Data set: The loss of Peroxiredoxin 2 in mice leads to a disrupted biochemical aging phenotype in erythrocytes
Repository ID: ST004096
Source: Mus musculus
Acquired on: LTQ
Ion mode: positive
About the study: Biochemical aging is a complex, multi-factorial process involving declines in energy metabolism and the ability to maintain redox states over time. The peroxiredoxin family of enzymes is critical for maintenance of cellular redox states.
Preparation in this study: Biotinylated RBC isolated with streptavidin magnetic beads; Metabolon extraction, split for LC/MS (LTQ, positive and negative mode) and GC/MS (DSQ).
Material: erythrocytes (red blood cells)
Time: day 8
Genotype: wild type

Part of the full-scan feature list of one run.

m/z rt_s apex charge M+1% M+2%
496.4 345 2.3e4 - - -
241.2 345 1.4e4 - - -
227.2 345 1.1e4 - - -
606.5 345 9.7e3 - - -
452.3 345 2.3e4 - - -
191.2 345 1.1e4 - - -
566.1 345 1.1e4 - - -
220.1 345 1.1e4 - - -
799.3 345 8.5e3 - - -
319.3 345 8.0e3 - - -
250.3 345 7.6e3 - - -
841.9 346 4.4e4 - - -
408.3 346 3.2e4 - - -
344.0 346 3.8e4 - - -
364.3 346 1.7e4 - - -
884.3 346 1.2e4 - - -
841.6 347 3.6e4 1 50 -
819.8 347 1.0e4 - - -
291.9 347 7.6e3 - - -
439.4 347 3.0e4 - - -
678.4 347 1.8e4 - - -
825.6 347 1.4e4 - - -
261.4 347 8.3e3 - - -
505.3 347 7.0e3 - - -
740.4 347 3.7e4 1 44 -
343.4 347 3.0e4 - - -
836.5 347 2.4e4 - - -
825.0 347 1.9e4 - - -
336.9 347 1.6e4 - - -
826.6 347 1.2e4 - - -
242.3 347 8.9e3 - - -
894.7 347 7.9e3 - - -
840.6 348 5.2e4 - - -
794.5 348 3.3e4 - - -
871.2 348 2.9e4 1 64 -
114.2 348 2.3e4 - - -
468.2 348 1.8e4 - - -
731.7 348 1.4e4 - - -
846.3 348 1.3e4 - - -
254.1 348 1.2e4 - - -
884.5 348 1.1e4 1 89 -
844.7 348 9.9e3 - - -
128.3 348 7.3e3 - - -
460.5 348 6.9e3 - - -
467.2 348 2.7e4 - - -
672.3 348 2.3e4 - - -
854.5 348 2.1e4 - - -
824.5 348 2.1e4 - - -
828.2 348 1.7e4 - - -
255.3 348 1.4e4 - - -
367.4 348 1.4e4 - - -
258.2 348 1.3e4 - - -
859.6 348 1.1e4 - - -
236.8 348 1.1e4 - - -
874.3 348 1.1e4 - - -
264.2 348 1.1e4 - - -
222.2 348 9.3e3 - - -
287.3 348 9.1e3 - - -
914.3 348 7.2e3 - - -
134.3 348 6.9e3 - - -
807.7 349 3.8e4 - - -
663.1 349 2.7e4 - - -
526.2 349 2.7e4 1 53 -
532.2 349 2.3e4 - - -
871.6 349 2.3e4 1 80 -
838.5 349 2.1e4 - - -
208.2 349 1.9e4 - - -
386.2 349 1.8e4 - - -
585.5 349 1.6e4 - - -
679.6 349 1.5e4 1 67 -
837.5 349 1.4e4 - - -
400.7 349 1.3e4 - - -
352.3 349 1.2e4 - - -
405.9 349 1.1e4 - - -
312.3 349 1.1e4 - - -
877.3 349 1.1e4 - - -
116.2 349 8.3e3 - - -
180.2 349 3.9e4 - - -
410.8 349 2.8e4 - - -
853.5 349 2.3e4 - - -
217.1 349 2.3e4 - - -
538.3 349 1.9e4 - - -
433.2 349 1.5e4 - - -
304.2 349 1.2e4 - - -
539.3 349 1.1e4 - - -
300.2 349 1.1e4 - - -
828.6 349 1.1e4 - - -
403.7 349 1.0e4 - - -
241.2 349 9.3e3 - - -
137.1 349 9.2e3 - - -
452.1 349 9.0e3 - - -
547.4 349 8.8e3 - - -
165.0 349 2.6e4 - - -
501.6 349 2.5e4 - - -
866.6 349 2.4e4 - - -
436.3 349 1.7e4 - - -
434.2 349 1.5e4 - - -
585.1 349 1.3e4 - - -
308.2 349 1.3e4 - - -
529.5 349 1.2e4 - - -
491.5 349 1.1e4 - - -
146.2 349 8.5e3 - - -
873.3 349 8.5e3 - - -
895.7 349 7.8e3 - - -
260.1 349 7.8e3 - - -
276.1 349 7.4e3 - - -
277.3 349 6.9e3 - - -
900.3 350 2.4e4 - - -
477.9 350 1.8e4 - - -
337.5 350 1.7e4 - - -
184.2 350 1.6e4 - - -
856.1 350 1.6e4 - - -
379.5 350 1.3e4 - - -
455.2 350 1.2e4 - - -
447.2 350 1.0e4 - - -
458.3 350 9.9e3 - - -
502.3 350 9.6e3 - - -
689.4 350 9.2e3 - - -
649.5 350 8.1e3 - - -
249.3 350 7.9e3 - - -
259.2 350 7.8e3 - - -
149.0 350 3.3e4 - - -
375.3 350 2.2e4 - - -
157.2 350 2.0e4 - - -
365.4 350 2.0e4 - - -
449.9 350 1.9e4 - - -
299.3 350 1.7e4 - - -
823.2 350 1.2e4 - - -
442.4 350 1.1e4 - - -
339.3 350 1.0e4 - - -
444.2 350 1.0e4 - - -
673.3 350 9.9e3 - - -
247.1 350 9.5e3 - - -
858.4 350 9.5e3 - - -
221.2 350 8.6e3 - - -
600.3 350 8.3e3 - - -
898.1 351 5.9e4 - - -
604.6 351 1.9e4 - - -
662.6 351 1.6e4 - - -
598.4 351 1.5e4 - - -
605.4 351 1.4e4 - - -
609.8 351 1.4e4 - - -
876.5 351 1.2e4 - - -
642.5 351 1.1e4 - - -
155.1 351 1.1e4 - - -
403.4 351 1.1e4 - - -
632.3 351 1.1e4 - - -
179.1 351 1.1e4 - - -
748.4 351 1.0e4 - - -
686.3 351 9.4e3 - - -
294.2 351 9.4e3 - - -
334.1 351 8.4e3 - - -
888.7 351 7.5e3 - - -
156.5 351 7.5e3 - - -
374.1 351 3.1e4 - - -
195.0 351 2.7e4 - - -
399.3 351 1.9e4 - - -
177.1 351 1.9e4 - - -
645.5 351 1.9e4 - - -
297.2 351 1.7e4 - - -
357.2 351 1.6e4 - - -
554.5 351 1.5e4 1 49 -
288.2 351 1.3e4 - - -
820.5 351 1.3e4 - - -
193.1 351 1.3e4 - - -
153.2 351 1.1e4 - - -
233.1 351 1.1e4 - - -
643.7 351 1.1e4 - - -
668.1 351 1.0e4 - - -
228.3 351 9.8e3 - - -
162.1 351 7.5e3 - - -
432.2 351 7.3e3 - - -
790.6 352 4.0e4 1 52 -
284.4 352 3.8e4 - - -
867.7 352 3.6e4 - - -
882.7 352 3.4e4 - - -
623.7 352 3.3e4 1 45 -
373.4 352 3.0e4 - - -
482.1 352 2.6e4 - - -
454.2 352 2.1e4 - - -
864.5 352 1.9e4 - - -
664.2 352 1.6e4 - - -
187.1 352 1.6e4 - - -
378.3 352 1.3e4 - - -
511.4 352 1.2e4 - - -
536.2 352 8.2e3 - - -
219.2 352 7.7e3 - - -
556.3 352 7.1e3 - - -
897.6 352 3.8e4 - - -
376.3 352 2.3e4 - - -
602.0 352 2.3e4 - - -
766.3 352 1.9e4 - - -
601.3 352 1.6e4 - - -
358.2 352 1.5e4 - - -
865.8 352 1.1e4 - - -
380.1 352 1.1e4 - - -
843.8 352 1.0e4 - - -
379.1 352 1.0e4 - - -
441.5 352 9.9e3 - - -
904.3 352 9.4e3 - - -
